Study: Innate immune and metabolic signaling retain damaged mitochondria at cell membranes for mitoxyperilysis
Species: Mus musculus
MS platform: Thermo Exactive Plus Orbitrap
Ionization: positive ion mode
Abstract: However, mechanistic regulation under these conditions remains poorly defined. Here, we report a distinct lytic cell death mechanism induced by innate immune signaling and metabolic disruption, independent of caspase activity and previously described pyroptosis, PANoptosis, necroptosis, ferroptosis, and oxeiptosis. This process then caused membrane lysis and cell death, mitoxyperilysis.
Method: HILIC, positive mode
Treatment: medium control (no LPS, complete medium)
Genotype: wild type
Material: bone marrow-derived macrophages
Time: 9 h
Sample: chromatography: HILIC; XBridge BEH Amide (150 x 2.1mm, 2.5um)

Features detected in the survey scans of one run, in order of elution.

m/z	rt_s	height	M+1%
720.5144	1089	1.8e6	48
883.9764	1089	1.8e6	22
259.0270	1089	8.7e5	-
789.9885	1089	8.4e5	-
638.5116	1089	8.1e5	-
751.0427	1089	6.3e5	-
513.1267	1089	5.1e5	-
872.4921	1089	3.8e5	-
269.0433	1089	2.8e5	-
830.0047	1089	2.5e5	-
843.5175	1092	3.8e6	10
884.5196	1092	3.0e6	19
763.0185	1092	2.9e6	-
269.1149	1092	8.5e5	-
884.4783	1092	7.5e5	-
220.0666	1092	7.1e5	-
830.9911	1092	6.3e5	51
384.0719	1092	5.8e5	-
436.0110	1092	5.2e5	-
185.1812	1092	3.4e5	-
90.6390	1092	2.8e5	-
299.0082	1092	2.8e5	-
630.0805	1092	2.7e5	-
667.4867	1094	3.9e5	-
749.4894	1094	3.0e5	-
718.0144	1094	2.8e5	-
417.9795	1094	2.4e5	-
749.9756	1098	3.0e6	16
790.9775	1098	2.5e6	-
872.9797	1098	1.4e6	-
750.4777	1098	1.2e6	-
368.0220	1098	8.5e5	-
545.4728	1098	8.0e5	-
832.4816	1098	6.8e5	57
667.9341	1098	6.7e5	-
873.4817	1098	5.6e5	-
585.9310	1098	5.0e5	-
279.0554	1098	4.6e5	-
450.0252	1098	4.2e5	-
390.0040	1098	3.5e5	-
554.0100	1098	3.4e5	-
185.0486	1098	3.3e5	-
493.5068	1098	3.1e5	-
575.5095	1098	3.1e5	-
503.9278	1098	3.0e5	-
708.9753	1101	3.4e6	-
820.9421	1101	3.3e6	18
142.9385	1101	3.3e6	-
544.9713	1101	2.9e6	-
633.0061	1101	2.8e6	17
611.0242	1101	2.1e6	-
654.9884	1101	2.0e6	-
831.9797	1101	1.7e6	23
668.4765	1101	1.5e6	49
736.9909	1101	1.5e6	-
627.4745	1101	1.4e6	-
586.4737	1101	1.3e6	-
818.9931	1101	1.3e6	-
709.4772	1101	1.2e6	-
589.0432	1101	9.2e5	-
166.9161	1101	8.6e5	-
791.4795	1101	8.1e5	-
718.9921	1101	8.1e5	-
800.9948	1101	6.6e5	-
677.9901	1101	6.6e5	53
346.0400	1101	5.8e5	-
472.0073	1101	5.5e5	-
749.9345	1101	5.1e5	-
636.9892	1101	5.0e5	-
759.9926	1101	4.9e5	-
841.9951	1101	4.0e5	-
301.0376	1101	3.0e5	-
383.0404	1101	2.8e5	-
616.5108	1101	2.6e5	-
408.0282	1103	3.1e6	11
430.0102	1103	2.6e6	-
123.0552	1103	2.5e6	-
386.0462	1103	2.2e6	-
533.9958	1103	1.4e6	-
615.9973	1103	1.3e6	-
364.0642	1103	1.1e6	-
565.5023	1103	7.9e5	-
447.1077	1103	3.0e5	-
113.1072	1103	2.5e5	-
365.1044	1105	3.6e6	13
512.0137	1105	1.5e6	-
698.0000	1105	1.2e6	-
780.0020	1105	9.1e5	-
647.5043	1105	8.1e5	-
729.5080	1105	7.2e5	-
811.5091	1105	7.2e5	-
688.5054	1105	7.1e5	-
606.5039	1105	7.1e5	-
862.0043	1105	6.4e5	-
594.0162	1105	4.4e5	-
105.0208	1105	4.2e5	-
451.9924	1105	3.5e5	-
666.9999	1105	2.9e5	-
852.5095	1105	2.6e5	-
463.9762	1108	2.9e6	-
259.9778	1108	2.7e6	-
627.9809	1108	2.6e6	-
709.9834	1108	2.2e6	-
136.0480	1108	2.1e6	-
216.0141	1108	2.0e6	-
359.9909	1108	2.0e6	-
791.9854	1108	1.9e6	-
299.9700	1108	1.8e6	-
381.9730	1108	1.8e6	-
441.9942	1108	1.7e6	-
530.4934	1108	1.6e6	-
612.4948	1108	1.5e6	-
545.9797	1108	1.4e6	-
694.4974	1108	1.3e6	-
776.4995	1108	1.3e6	-
873.9883	1108	1.3e6	-
212.0428	1108	1.2e6	-
735.4990	1108	1.2e6	30
234.0246	1108	1.1e6	-
277.9881	1108	1.1e6	-
653.9980	1108	6.3e5	-
846.0238	1108	6.0e5	-
571.9958	1108	5.4e5	-
770.5086	1108	4.4e5	-
893.5118	1108	2.7e5	-
638.0103	1110	1.8e6	-
679.5127	1110	1.1e6	-
543.9817	1110	1.1e6	40
654.9683	1110	7.9e5	-
636.9738	1110	7.5e5	-
518.0145	1110	7.4e5	-
606.9649	1110	3.5e5	-
91.6217	1110	3.5e5	-
795.0070	1110	2.9e5	-
595.9736	1112	1.0e6	39
268.8814	1112	8.3e5	-
442.9589	1112	5.6e5	-
104.9639	1112	4.8e5	-
608.9901	1112	4.4e5	-
688.9668	1112	3.5e5	-
268.9518	1112	3.1e5	-
877.0095	1112	2.4e5	-
681.0160	1114	3.3e6	-
584.9824	1114	1.4e6	35
664.9966	1114	1.4e6	19
829.0016	1114	8.3e5	-
360.9560	1114	8.0e5	-
770.9684	1114	3.2e5	-
494.1093	1114	3.0e5	-
748.9862	1117	6.7e5	-
272.0052	1117	5.7e5	-
637.4759	1117	3.5e5	-
255.9856	1117	3.1e5	-
408.9849	1117	3.1e5	-
326.9818	1117	2.9e5	-
872.4925	1117	2.8e5	-
649.9913	1117	2.7e5	-
583.9974	1117	2.5e5	-
707.9853	1119	6.8e5	-
678.0135	1119	4.2e5	-
346.0401	1121	1.7e6	-
513.0127	1121	1.3e6	-
368.0220	1121	1.2e6	-
625.9829	1121	1.1e6	-
759.0193	1121	9.0e5	39
491.0308	1121	8.8e5	-
412.1056	1121	6.4e5	-
871.9919	1121	5.6e5	-
771.0074	1121	4.5e5	-
234.0456	1121	4.5e5	-
554.9713	1121	4.2e5	-
738.9667	1121	3.5e5	-
610.0535	1121	3.5e5	-
656.9644	1121	3.2e5	-
164.9953	1121	3.0e5	-
246.1805	1121	3.0e5	-
731.9934	1121	2.4e5	-
146.0187	1123	1.5e6	-
718.9758	1123	5.3e5	-
187.0622	1123	3.5e5	-
257.1896	1123	3.1e5	-
84.1235	1123	2.8e5	-
762.5173	1123	2.8e5	-
372.1471	1123	2.8e5	-
658.1144	1123	2.6e5	-
666.9850	1125	9.0e5	24
269.1124	1125	7.5e5	-
600.0174	1125	6.3e5	-
759.9772	1125	5.5e5	-
818.9727	1125	4.5e5	-
283.0136	1125	3.7e5	-
574.9622	1125	3.5e5	-
186.9277	1125	3.4e5	-
213.0756	1125	2.6e5	-
432.7666	1125	2.4e5	-
677.9747	1128	6.4e5	-
307.0504	1128	5.2e5	-
784.9748	1128	4.9e5	-
329.0323	1128	3.5e5	-
708.4878	1128	3.3e5	-
